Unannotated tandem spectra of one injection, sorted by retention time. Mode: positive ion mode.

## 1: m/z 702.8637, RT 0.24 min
Mass        norm. int.
96.9217     0.110
112.8964    0.141
114.8930    0.061
169.9838    0.094
196.8664    0.078
205.0682    0.093
206.8939    0.071
208.8886    0.072
216.9234    0.127
226.9514    0.095
256.8223    0.083
264.8518    0.065
266.8470    0.061
285.9023    0.081
365.1055    0.333
527.1583    1.000
528.1636    0.209
529.1658    0.086

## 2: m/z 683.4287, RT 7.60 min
Mass        norm. int.
683.4346    1.000

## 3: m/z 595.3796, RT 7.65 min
Mass        norm. int.
595.2928    0.043
595.3828    1.000

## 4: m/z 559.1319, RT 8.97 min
Mass        norm. int.
223.0625    0.069
224.0603    0.027
225.0439    0.047
226.0438    0.030
227.0405    0.020
228.0416    0.019
268.9984    0.024
285.0132    0.024
286.0068    0.019
287.0052    0.023
297.0789    0.019
299.0610    0.060
300.0588    0.028
301.0611    0.084
356.0721    0.022
357.0670    0.062
373.0999    0.019
559.1307    1.000

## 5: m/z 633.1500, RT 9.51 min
Mass        norm. int.
223.0636    0.070
224.0640    0.034
225.0563    0.032
285.0123    0.040
286.0114    0.033
287.0095    0.040
299.0644    0.062
300.0599    0.032
301.0591    0.026
355.0685    0.090
356.0687    0.067
357.0670    0.146
358.0660    0.042
361.0239    0.032
372.0976    0.030
373.0943    0.040
431.0891    0.020
633.1489    1.000

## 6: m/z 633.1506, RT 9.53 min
Mass        norm. int.
223.0626    0.076
224.0636    0.030
225.0508    0.045
227.0400    0.025
285.0090    0.047
286.0084    0.029
287.0058    0.052
299.0645    0.061
300.0619    0.033
301.0580    0.088
355.0693    0.080
356.0705    0.070
357.0674    0.157
358.0699    0.034
359.0282    0.027
361.0275    0.031
373.0987    0.032
633.1501    1.000

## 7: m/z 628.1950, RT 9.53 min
Mass        norm. int.
167.0546    0.083
223.0632    0.537
224.0639    0.083
225.0424    0.258
281.0506    0.104
285.0089    0.361
286.0102    0.110
297.0821    0.089
299.0616    0.566
300.0622    0.137
301.0603    0.089
355.0694    1.000
356.0698    0.407
357.0675    0.171
359.0282    0.244
371.1008    0.213
372.1002    0.092
429.0881    0.099

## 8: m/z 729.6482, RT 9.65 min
Mass        norm. int.
376.2521    0.040
376.3181    1.000
377.3217    0.368
378.3388    0.041

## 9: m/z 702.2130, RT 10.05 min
Mass        norm. int.
167.0543    0.103
223.0629    0.296
224.0645    0.115
225.0425    0.182
281.0525    0.138
285.0087    0.284
297.0804    0.104
299.0618    0.703
300.0618    0.178
355.0699    1.000
356.0695    0.313
357.0685    0.249
359.0273    0.397
360.0296    0.189
371.1019    0.231
372.1040    0.117
429.0932    0.185
430.0887    0.137

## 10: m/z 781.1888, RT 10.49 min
Mass        norm. int.
184.0708    0.029
223.0643    0.052
224.0635    0.029
225.0547    0.031
285.0067    0.029
299.0647    0.059
300.0628    0.033
301.0574    0.038
355.0674    0.091
356.0722    0.078
357.0670    0.108
359.0285    0.038
361.0261    0.045
371.1038    0.033
372.1024    0.033
373.1000    0.041
431.0846    0.028
781.1887    1.000

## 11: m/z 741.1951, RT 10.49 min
Mass        norm. int.
149.0449    0.235
167.0546    0.318
221.0840    0.100
225.0428    0.230
239.0947    0.365
281.0500    0.231
285.0092    0.098
299.0612    1.000
300.0614    0.285
301.0578    0.156
344.9790    0.146
355.0693    0.206
359.0276    0.616
360.0291    0.199
361.0233    0.135
415.0370    0.238
416.0372    0.092
429.0872    0.101

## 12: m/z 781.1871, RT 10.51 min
Mass        norm. int.
184.0739    0.036
223.0634    0.069
225.0592    0.040
285.0091    0.039
299.0614    0.089
300.0618    0.034
301.0560    0.032
355.0691    0.126
356.0702    0.090
357.0674    0.123
358.0663    0.033
359.0299    0.041
360.0321    0.045
361.0244    0.064
371.1021    0.031
373.0995    0.034
431.0858    0.055
781.1888    1.000

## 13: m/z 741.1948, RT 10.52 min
Mass        norm. int.
149.0449    0.307
167.0551    0.448
168.0583    0.106
225.0430    0.276
239.0943    0.397
240.0958    0.117
281.0500    0.163
285.0123    0.168
299.0615    1.000
300.0606    0.169
301.0644    0.123
341.0173    0.115
344.9773    0.111
355.0676    0.167
359.0282    0.450
360.0264    0.186
415.0370    0.296
416.0357    0.102

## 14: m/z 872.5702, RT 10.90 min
Mass        norm. int.
200.1233    0.043
417.2470    0.040
475.2874    0.031
649.4150    0.031
707.4676    0.031
872.5760    1.000

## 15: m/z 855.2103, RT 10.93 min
Mass        norm. int.
223.0633    0.115
285.0102    0.062
299.0616    0.161
300.0618    0.076
301.0592    0.063
355.0697    0.309
356.0702    0.235
357.0671    0.250
358.0675    0.067
359.0282    0.122
360.0286    0.102
361.0265    0.083
371.0998    0.126
372.1011    0.085
373.0952    0.100
430.0891    0.077
431.0860    0.097
855.2064    1.000

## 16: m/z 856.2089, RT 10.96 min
Mass        norm. int.
190.9018    0.065
223.0645    0.074
285.0097    0.065
299.0608    0.152
300.0636    0.069
355.0704    0.199
356.0712    0.214
357.0670    0.289
358.0692    0.117
359.0301    0.069
361.0275    0.063
371.1017    0.059
373.0999    0.063
374.1014    0.065
431.0890    0.078
432.0875    0.051
686.6002    0.053
856.2079    1.000

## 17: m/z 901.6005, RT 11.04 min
Mass        norm. int.
87.0449     0.023
229.1418    0.033
475.2875    0.028
533.3353    0.026
765.5064    0.025
823.5319    0.023
899.6143    0.031
901.6013    1.000

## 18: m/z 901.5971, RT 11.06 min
Mass        norm. int.
200.1228    0.022
417.2471    0.024
533.3334    0.029
649.4062    0.035
707.4333    0.033
823.5544    0.021
899.1205    0.029
901.5968    1.000

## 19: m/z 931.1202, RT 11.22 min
Mass        norm. int.
87.0448     0.019
157.1225    0.018
287.1830    0.017
417.2453    0.024
475.2780    0.021
533.3314    0.028
591.3661    0.037
592.3787    0.020
707.4664    0.024
765.5029    0.022
823.5316    0.039
928.1456    0.025
928.6340    0.021
931.1193    1.000

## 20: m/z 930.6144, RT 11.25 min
Mass        norm. int.
649.4189    0.029
707.4628    0.045
824.5569    0.033
930.6194    1.000

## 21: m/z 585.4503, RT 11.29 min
Mass        norm. int.
282.2784    0.046
583.2798    0.046
585.4512    1.000

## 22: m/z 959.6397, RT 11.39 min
Mass        norm. int.
87.0449     0.030
475.2904    0.025
591.3740    0.050
649.4156    0.040
650.4233    0.028
707.4569    0.027
765.4945    0.031
936.6264    0.029
957.6724    0.040
959.6398    1.000

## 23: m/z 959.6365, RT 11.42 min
Mass        norm. int.
591.3757    0.026
707.4525    0.037
882.5767    0.024
903.7433    0.025
957.1620    0.031
957.6596    0.030
959.6393    1.000

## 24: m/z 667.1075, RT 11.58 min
Mass        norm. int.
417.2456    0.067
423.2672    0.051
539.3406    0.055
651.4364    0.105
651.7642    0.098
667.1074    1.000

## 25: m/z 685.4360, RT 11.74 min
Mass        norm. int.
685.4363    1.000

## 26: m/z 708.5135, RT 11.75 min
Mass        norm. int.
439.2018    0.093
495.2663    0.598
496.2700    0.252
497.2708    0.039
551.2602    0.048
551.3270    0.879
552.3337    0.319
553.3352    0.081
607.3911    1.000
608.3919    0.437
609.3950    0.053
663.4555    0.774
664.4577    0.451
665.4590    0.083
705.4766    0.037
708.5134    0.022

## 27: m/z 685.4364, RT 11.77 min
Mass        norm. int.
685.4362    1.000

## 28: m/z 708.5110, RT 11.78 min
Mass        norm. int.
439.2025    0.101
440.2044    0.030
495.2669    0.687
496.2693    0.207
497.2686    0.038
551.3279    0.839
552.3329    0.314
553.3378    0.055
607.3922    1.000
608.3959    0.368
609.3947    0.077
663.4538    0.853
664.4562    0.417
665.4627    0.092
708.5103    0.033

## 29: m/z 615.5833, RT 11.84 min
Mass        norm. int.
613.5389    0.033
615.5807    1.000

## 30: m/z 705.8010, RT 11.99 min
Mass        norm. int.
423.2681    0.063
495.2545    0.044
496.2652    0.062
551.3247    0.129
607.3897    0.171
663.4503    0.168
664.4553    0.064
690.1434    0.049
705.7968    1.000

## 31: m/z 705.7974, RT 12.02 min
Mass        norm. int.
423.2476    0.032
452.2884    0.045
481.3090    0.032
495.2665    0.079
551.3273    0.150
607.3894    0.126
608.3809    0.044
663.4548    0.082
690.1277    0.073
690.4639    0.054
690.7908    0.042
705.8013    1.000

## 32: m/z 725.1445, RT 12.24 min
Mass        norm. int.
226.9523    0.067
476.2961    0.060
685.4364    1.000
686.4427    0.374
706.1370    0.052
725.1446    0.665

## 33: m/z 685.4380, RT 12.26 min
Mass        norm. int.
683.4388    0.081
685.4375    1.000

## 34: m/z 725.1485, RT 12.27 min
Mass        norm. int.
481.3025    0.055
685.3373    0.053
685.4345    0.842
686.4381    0.359
707.4611    0.065
709.4741    0.092
709.7881    0.063
710.1424    0.061
725.1456    1.000

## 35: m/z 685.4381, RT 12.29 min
Mass        norm. int.
683.4354    0.047
685.4348    1.000

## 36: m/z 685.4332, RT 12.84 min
Mass        norm. int.
683.4374    0.097
685.4349    1.000

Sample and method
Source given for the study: food metagenome
Mass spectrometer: maXis
This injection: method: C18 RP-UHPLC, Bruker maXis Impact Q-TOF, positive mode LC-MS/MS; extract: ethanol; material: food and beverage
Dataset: Global Foodomics dataset 3500
Tags: food
